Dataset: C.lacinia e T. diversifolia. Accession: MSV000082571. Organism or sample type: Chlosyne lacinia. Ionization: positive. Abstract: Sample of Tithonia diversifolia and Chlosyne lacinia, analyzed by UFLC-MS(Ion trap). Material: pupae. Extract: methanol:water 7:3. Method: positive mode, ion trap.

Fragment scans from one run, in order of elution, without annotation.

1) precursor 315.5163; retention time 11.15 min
261.3078	999
279.2990	910
297.3217	655
243.2909	518
221.2515	146
203.2155	127
163.1460	97
199.2029	50

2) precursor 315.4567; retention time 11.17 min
261.3080	999
279.3107	918
297.3488	775
243.2874	364
173.2013	255
175.2153	158
129.1567	143
221.2736	122
147.1679	105
201.2507	85
215.1933	56
159.1863	48
187.2335	41

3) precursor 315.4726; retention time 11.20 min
261.2982	999
279.2972	846
297.3610	828
161.2122	257
243.2593	250
187.1913	175
149.1825	160
221.2318	147
159.1324	137
241.2422	88
169.2165	77
155.1897	73
123.1623	71
177.1117	51
223.2804	47
211.2632	42
193.2420	42
190.9606	41
205.2234	41

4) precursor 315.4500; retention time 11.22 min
279.3197	999
261.3295	944
297.3027	756
243.2601	395
173.1738	262
221.2685	158
145.1352	134
215.2335	132
153.1664	117
201.2094	111
211.2559	76
179.2131	65
267.3231	64
227.2857	64

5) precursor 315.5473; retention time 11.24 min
279.3132	999
297.3403	996
261.3042	879
243.2681	500
221.2790	252
187.2342	80
191.1482	55
165.1501	54
113.0687	50

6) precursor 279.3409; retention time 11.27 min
219.1393	999
149.1221	973
205.1408	614
261.2823	413
243.2238	212
201.1277	176
209.2419	70
225.2419	57
191.1737	41

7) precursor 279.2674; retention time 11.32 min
149.1349	999
219.0945	531
205.1134	384
201.0860	200
243.2663	129
173.1484	83
261.3056	78
247.2533	74
237.2105	44

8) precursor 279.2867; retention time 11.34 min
219.1122	999
149.1563	810
205.0325	266
201.0693	128
223.1793	111
161.1170	50
203.0856	47
206.1792	42

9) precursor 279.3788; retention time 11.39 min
219.1316	999
149.1298	752
205.1382	430
243.1454	183
261.1780	92
201.0529	72
223.2417	65
169.1483	45

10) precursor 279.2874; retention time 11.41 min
149.1318	999
219.1178	542
205.1573	288
201.1078	141
261.1863	43
150.0858	41

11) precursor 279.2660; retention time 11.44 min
219.1485	999
149.1236	496
205.1510	384
201.1039	114
261.2496	55

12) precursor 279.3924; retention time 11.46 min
219.1343	999
149.1162	715
205.1599	552
201.0987	158
223.1446	83
261.2924	78
233.2218	70
204.2592	51

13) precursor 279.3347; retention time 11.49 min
149.1339	999
219.1419	971
205.1412	509
201.1665	85

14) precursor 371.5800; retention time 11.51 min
147.1089	999
259.2471	712
241.2154	372
355.1602	176
240.7774	79
131.0542	60
113.0572	57
313.0857	44

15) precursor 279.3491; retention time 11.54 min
149.1012	999
219.0845	723
205.1510	322
201.0992	77

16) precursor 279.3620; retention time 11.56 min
219.1419	999
149.0896	714
205.1102	227
201.0708	118
191.0807	49

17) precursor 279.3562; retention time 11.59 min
149.1162	999
219.1486	970
205.1429	370
201.0857	138
223.2106	54

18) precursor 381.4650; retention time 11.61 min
261.1712	999
243.1870	939
225.1421	879
215.1826	801
197.1064	493
181.1863	486
275.2266	278
161.1714	276
187.1183	275
247.2356	214
199.1766	208
221.0353	174
233.2173	131
293.2857	123
201.2398	116
292.9941	107
159.1323	104
177.2050	93
184.1761	93
364.0697	92
179.1585	90
173.1956	86
169.2161	84
205.0955	81
143.1796	79
331.2420	72
145.1795	69
217.1611	57
257.1965	46
219.2419	44
199.9612	40

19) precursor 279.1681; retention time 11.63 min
219.1233	999
149.1228	868
205.1083	515
201.0040	181
223.1985	115
201.2576	74
191.1670	70
261.2419	68

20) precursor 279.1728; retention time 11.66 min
149.1209	999
219.1123	637
205.1691	491
201.1339	180
204.9061	151
261.1746	65
243.2418	50
223.2025	40

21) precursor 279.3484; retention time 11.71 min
219.1337	999
149.0906	849
205.1181	335
201.1110	167
171.1482	66
243.0877	45
261.1875	41

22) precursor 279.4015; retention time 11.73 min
149.1343	999
219.1446	901
205.1409	382
261.1154	152
201.0574	135
263.1794	67
201.2338	51
173.1796	46
233.1795	45

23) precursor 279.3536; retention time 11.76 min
149.1320	999
219.1159	739
201.0905	270
205.1423	226
218.1482	44
178.0542	40

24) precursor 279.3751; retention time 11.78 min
149.1312	999
219.1194	658
205.1476	312
201.1053	148
215.2276	43
204.8060	41

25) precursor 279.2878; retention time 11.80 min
149.1166	999
219.1244	754
205.1456	608
201.1018	111
269.7733	63
169.1482	55
233.2106	41

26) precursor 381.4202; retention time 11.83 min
243.1661	999
215.1956	835
197.1906	791
261.2104	692
181.1939	640
225.1742	482
187.1769	391
199.1497	298
183.0829	276
247.2605	258
275.2556	238
201.1494	233
169.1759	163
179.0902	155
157.1169	145
233.2055	145
219.2612	132
257.1171	112
293.3295	109
363.2845	103
203.2106	94
283.2422	89
207.1322	72
161.0594	64
175.1796	61
221.1482	60
279.1638	60
130.1482	59
173.2044	50
295.1483	49
149.1095	44

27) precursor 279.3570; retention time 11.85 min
149.1232	999
219.1379	757
205.1025	517
201.1843	102
261.3044	41

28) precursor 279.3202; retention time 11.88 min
149.1411	999
219.1074	836
205.1559	393
201.1402	147
261.1804	49
223.0938	42

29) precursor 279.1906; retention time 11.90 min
149.1068	999
219.1171	901
205.1445	289
201.1330	153
204.8974	103
257.2106	83
204.1794	40

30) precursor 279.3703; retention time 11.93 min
149.1285	999
219.1467	769
205.1062	263
201.1484	158
238.0135	98
121.1482	48

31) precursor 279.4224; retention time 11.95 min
149.0927	999
219.1483	809
205.0923	549
201.1325	124
261.2329	91

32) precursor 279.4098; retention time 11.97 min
219.1251	999
149.1013	648
205.1423	293
201.1664	178

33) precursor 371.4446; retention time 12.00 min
129.1562	999
147.1550	733
259.2495	549
241.1690	199
355.0893	65

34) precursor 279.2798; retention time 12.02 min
219.1406	999
149.1555	768
205.1179	209
201.0631	99
204.8262	53
260.2108	48

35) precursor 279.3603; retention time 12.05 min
219.1584	999
149.1173	554
201.1240	185
205.1386	177
222.2107	53
240.2499	49
209.1168	48
261.2739	45

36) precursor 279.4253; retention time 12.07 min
219.1174	999
149.1370	895
205.1557	305
201.1333	102
223.0267	93
223.2796	71
235.1794	49

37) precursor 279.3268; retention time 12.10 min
149.1245	999
219.1420	937
205.1173	207
201.0792	142
204.8645	121
167.0916	90
232.2106	47

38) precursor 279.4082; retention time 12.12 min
219.1441	999
149.1048	623
205.1671	533
201.1650	161
173.2106	58

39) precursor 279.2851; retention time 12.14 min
219.1699	999
149.1304	763
205.0797	537
201.0483	216
167.1040	72
223.1013	68
201.2165	59
163.2108	47

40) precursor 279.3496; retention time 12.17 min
219.1503	999
149.1020	805
205.0863	262
201.1360	93
187.2105	43
215.2525	42
261.2411	41
